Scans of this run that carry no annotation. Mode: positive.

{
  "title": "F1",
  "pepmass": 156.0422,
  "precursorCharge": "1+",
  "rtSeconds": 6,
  "mass_to_charge": [156.0421, 131.9749, 130.0631, 115.9641, 114.9661, 113.9639, 113.0323, 90.9479, 82.0195, 74.9379, 74.0967, 72.9375],
  "relInt": [100.00, 15.06, 7.61, 18.80, 10.49, 45.41, 4.14, 22.62, 4.30, 5.68, 18.31, 33.01]
}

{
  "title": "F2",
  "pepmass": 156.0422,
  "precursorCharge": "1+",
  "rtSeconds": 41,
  "mass_to_charge": [156.0423, 132.9758, 132.9590, 131.9743, 130.0632, 115.9641, 114.9645, 113.9637, 95.0162, 93.1253, 90.9475, 74.0966, 73.9379, 72.9373],
  "relInt": [100.00, 8.03, 7.53, 11.27, 7.39, 23.88, 24.50, 49.27, 5.38, 4.96, 12.78, 9.37, 7.84, 66.85]
}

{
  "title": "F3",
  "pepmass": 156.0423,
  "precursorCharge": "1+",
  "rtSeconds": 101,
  "mass_to_charge": [156.0421, 131.9746, 130.0633, 114.9668, 113.9638, 90.9479, 74.0967, 72.9374],
  "relInt": [100.00, 18.35, 17.07, 5.50, 42.46, 9.23, 9.36, 39.45]
}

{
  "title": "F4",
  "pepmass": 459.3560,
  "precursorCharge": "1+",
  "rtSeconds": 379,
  "mass_to_charge": [459.3556, 365.2433, 313.8289, 226.8534, 110.0886, 67.0034],
  "relInt": [100.00, 3.07, 2.80, 2.55, 2.56, 2.58]
}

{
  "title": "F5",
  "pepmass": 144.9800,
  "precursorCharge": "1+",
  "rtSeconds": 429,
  "mass_to_charge": [144.9821, 121.9661, 103.9555, 62.9294],
  "relInt": [3.50, 100.00, 12.99, 20.67]
}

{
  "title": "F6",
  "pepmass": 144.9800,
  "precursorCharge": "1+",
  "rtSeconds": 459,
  "mass_to_charge": [144.9822, 121.9662, 103.9556, 62.9295],
  "relInt": [3.18, 100.00, 14.38, 19.47]
}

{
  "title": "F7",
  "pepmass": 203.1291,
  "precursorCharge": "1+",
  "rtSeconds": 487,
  "mass_to_charge": [177.1133, 154.9903, 131.9743, 125.0943, 113.9637, 112.9666, 72.9375],
  "relInt": [2.54, 8.97, 39.06, 2.29, 100.00, 7.06, 6.20]
}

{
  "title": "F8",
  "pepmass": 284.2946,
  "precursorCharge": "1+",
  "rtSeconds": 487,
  "mass_to_charge": [284.2951, 98.5519, 85.4036, 80.9479, 77.2131, 75.1115, 61.4346, 50.7153],
  "relInt": [100.00, 4.18, 4.31, 11.11, 3.98, 4.36, 3.54, 3.49]
}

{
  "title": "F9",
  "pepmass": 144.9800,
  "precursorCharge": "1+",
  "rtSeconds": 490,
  "mass_to_charge": [144.9822, 121.9662, 103.9556, 62.9295],
  "relInt": [3.53, 100.00, 14.78, 19.56]
}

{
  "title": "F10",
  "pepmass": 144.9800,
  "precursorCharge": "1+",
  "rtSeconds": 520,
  "mass_to_charge": [144.9821, 121.9661, 103.9556, 62.9294],
  "relInt": [3.35, 100.00, 14.09, 20.35]
}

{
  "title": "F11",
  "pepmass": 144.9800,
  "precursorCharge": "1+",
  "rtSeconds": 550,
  "mass_to_charge": [144.9821, 121.9661, 103.9555, 62.9294],
  "relInt": [3.62, 100.00, 15.47, 20.62]
}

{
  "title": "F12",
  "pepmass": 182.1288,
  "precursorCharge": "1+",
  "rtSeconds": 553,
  "mass_to_charge": [182.1285, 173.9730, 165.1018, 164.1188, 150.9572, 150.1025, 141.9833, 140.9910, 140.9514, 136.0866, 126.1027, 123.0917, 118.9674, 116.9720, 112.0869, 100.9570, 59.9308, 56.0499],
  "relInt": [48.27, 3.49, 2.99, 3.82, 10.66, 3.73, 31.88, 2.69, 3.84, 3.31, 4.28, 3.34, 100.00, 19.98, 3.05, 3.40, 4.38, 3.52]
}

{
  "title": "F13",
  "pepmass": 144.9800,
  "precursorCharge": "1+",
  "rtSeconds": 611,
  "mass_to_charge": [121.9661, 120.9650, 103.9556, 62.9295],
  "relInt": [100.00, 2.49, 14.99, 22.27]
}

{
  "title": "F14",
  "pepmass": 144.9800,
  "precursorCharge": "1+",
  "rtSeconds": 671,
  "mass_to_charge": [121.9662, 103.9555, 62.9294],
  "relInt": [100.00, 15.20, 17.02]
}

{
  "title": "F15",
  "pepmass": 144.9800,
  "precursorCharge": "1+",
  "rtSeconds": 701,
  "mass_to_charge": [144.9819, 121.9661, 103.9555, 62.9294],
  "relInt": [3.01, 100.00, 14.86, 20.97]
}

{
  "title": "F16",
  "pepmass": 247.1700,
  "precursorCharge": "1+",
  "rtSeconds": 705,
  "mass_to_charge": [247.1669, 153.9288, 124.0868, 62.9533],
  "relInt": [25.95, 6.76, 100.00, 4.87]
}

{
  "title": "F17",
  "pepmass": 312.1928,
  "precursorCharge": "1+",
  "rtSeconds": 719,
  "mass_to_charge": [312.1924, 271.1678, 266.9106, 254.1404, 248.9002, 238.9163, 230.8894, 230.1399, 220.9066, 213.1132, 210.9213, 202.8944, 192.9107, 189.1140, 174.9002, 107.0606, 102.9703, 84.9598],
  "relInt": [7.16, 4.80, 59.08, 7.97, 100.00, 22.69, 8.84, 19.51, 43.60, 7.76, 28.98, 8.25, 85.89, 5.12, 38.99, 5.26, 7.73, 56.25]
}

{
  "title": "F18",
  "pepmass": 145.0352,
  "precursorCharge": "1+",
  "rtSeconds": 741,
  "mass_to_charge": [122.0192, 121.9662, 103.9556, 97.0075, 84.9599, 62.9294],
  "relInt": [100.00, 34.77, 3.94, 7.48, 12.54, 6.96]
}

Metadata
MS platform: Q Exactive
Sample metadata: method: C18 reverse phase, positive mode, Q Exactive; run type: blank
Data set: ONR Primary - plasma
Repository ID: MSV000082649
